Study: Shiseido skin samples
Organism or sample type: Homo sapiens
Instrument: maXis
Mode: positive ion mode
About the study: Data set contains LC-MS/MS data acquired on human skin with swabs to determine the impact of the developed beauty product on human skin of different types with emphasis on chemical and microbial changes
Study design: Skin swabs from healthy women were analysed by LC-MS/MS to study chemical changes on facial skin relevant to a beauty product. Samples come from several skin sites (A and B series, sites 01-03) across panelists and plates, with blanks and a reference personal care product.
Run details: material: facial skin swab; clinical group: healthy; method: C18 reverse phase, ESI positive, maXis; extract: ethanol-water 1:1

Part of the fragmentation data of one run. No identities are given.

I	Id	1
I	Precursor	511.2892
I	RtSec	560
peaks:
[353.1440,24]
[273.1845,54]
[160.9499,118]
[144.9364,56]
[142.9390,1000]
//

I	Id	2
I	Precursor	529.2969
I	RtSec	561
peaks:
[529.3025,345]
[527.3964,232]
[527.2454,113]
[526.4066,88]
[523.9163,119]
[513.8607,25]
[513.2762,188]
[512.7740,56]
[512.2795,318]
[511.7368,44]
[511.2807,977]
[507.7903,34]
[486.8648,94]
[381.3640,105]
[347.2625,103]
[345.2871,100]
[327.1789,100]
[312.8334,67]
[294.9359,69]
[209.9195,161]
[160.9489,500]
[146.1278,38]
[144.8951,109]
[142.9405,1000]
[90.9800,213]
//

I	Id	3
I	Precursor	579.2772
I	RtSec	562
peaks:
[579.2747,105]
[576.4885,31]
[575.8483,33]
[570.4139,26]
[569.4033,23]
[527.4754,25]
[511.2883,29]
[509.4102,23]
[508.4890,23]
[499.3597,21]
[476.3323,23]
[468.3258,23]
[463.1835,23]
[443.1073,21]
[422.8159,20]
[421.2384,26]
[401.8068,22]
[371.3463,27]
[347.1389,41]
[259.1175,21]
[242.1639,28]
[230.1436,25]
[210.9281,166]
[182.9264,23]
[166.9179,23]
[164.9217,1000]
[142.9386,110]
//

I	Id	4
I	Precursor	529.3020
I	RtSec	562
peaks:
[527.4325,114]
[527.3792,60]
[527.3475,60]
[527.2617,141]
[526.2876,36]
[526.1963,60]
[515.7791,48]
[514.9651,26]
[513.2795,96]
[512.2839,263]
[511.4426,41]
[511.2891,511]
[511.2128,41]
[471.1534,66]
[389.1840,60]
[365.0759,76]
[309.2765,48]
[301.2151,61]
[300.8837,53]
[248.2296,56]
[245.1536,50]
[236.0271,67]
[175.1368,59]
[160.9437,62]
[158.9145,65]
[148.1196,45]
[144.9314,33]
[142.9389,1000]
//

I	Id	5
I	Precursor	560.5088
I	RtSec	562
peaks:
[560.5061,1000]
[558.4377,104]
[558.3972,136]
[557.3329,92]
[543.3973,180]
[507.4031,62]
[499.4124,90]
[498.7921,90]
[475.2836,86]
[384.2080,79]
[334.2759,245]
[316.2832,46]
[314.2862,39]
[313.2809,97]
[312.2884,812]
[311.2905,129]
[294.2794,109]
[293.1848,118]
[283.2961,176]
[262.2471,192]
[261.1236,70]
[260.2288,100]
[260.1992,129]
[257.2147,35]
[255.2328,60]
[248.2331,146]
[227.2511,127]
[211.0829,99]
[197.1401,148]
[162.1361,169]
[104.0711,155]
[91.0545,62]
//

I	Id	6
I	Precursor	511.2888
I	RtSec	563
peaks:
[511.2817,262]
[509.4077,41]
[509.3701,35]
[445.7539,24]
[160.9519,137]
[144.9360,67]
[142.9394,1000]
//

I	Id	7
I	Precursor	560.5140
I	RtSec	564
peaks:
[558.8704,689]
[558.6978,408]
[558.4292,689]
[557.8944,327]
[557.4620,449]
[539.5481,296]
[421.8197,204]
[380.8234,245]
[376.9034,153]
[368.3345,413]
[364.8709,235]
[342.2918,332]
[335.2806,367]
[335.2597,413]
[334.3044,408]
[334.2778,669]
[326.2629,413]
[319.3047,495]
[319.1747,337]
[313.2914,337]
[312.2974,1000]
[282.2794,393]
[269.2388,423]
[255.2340,622]
[252.2606,250]
[240.9172,342]
[238.2540,281]
[217.1940,286]
[137.1275,510]
[132.9639,189]
//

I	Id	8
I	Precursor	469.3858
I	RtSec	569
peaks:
[467.3533,356]
[467.2614,1000]
[336.0096,109]
[245.1329,991]
[236.1534,634]
[161.1173,525]
//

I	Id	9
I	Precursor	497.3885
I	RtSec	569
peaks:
[497.3824,1000]
[325.0983,13]
//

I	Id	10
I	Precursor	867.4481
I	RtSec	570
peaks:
[863.7546,60]
[858.5488,94]
[855.5859,84]
[844.9121,80]
[834.5441,68]
[832.5207,65]
[756.9995,60]
[736.1497,66]
[735.4914,60]
[733.4933,70]
[679.4435,100]
[677.4417,50]
[665.5219,57]
[665.4847,64]
[664.4760,146]
[663.4888,412]
[651.8214,67]
[563.9532,58]
[540.3820,56]
[448.2935,85]
[445.2644,60]
[368.2562,71]
[349.1723,68]
[311.2921,50]
[260.2326,56]
[227.9656,59]
[226.9505,1000]
[225.1081,67]
[207.1793,66]
[203.1829,66]
[158.9664,209]
//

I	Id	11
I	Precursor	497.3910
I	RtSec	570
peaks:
[497.3844,1000]
[495.2687,45]
[235.0468,24]
[127.1119,41]
[124.0889,34]
//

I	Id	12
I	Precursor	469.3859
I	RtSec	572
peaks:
[446.0982,1000]
[287.1793,198]
//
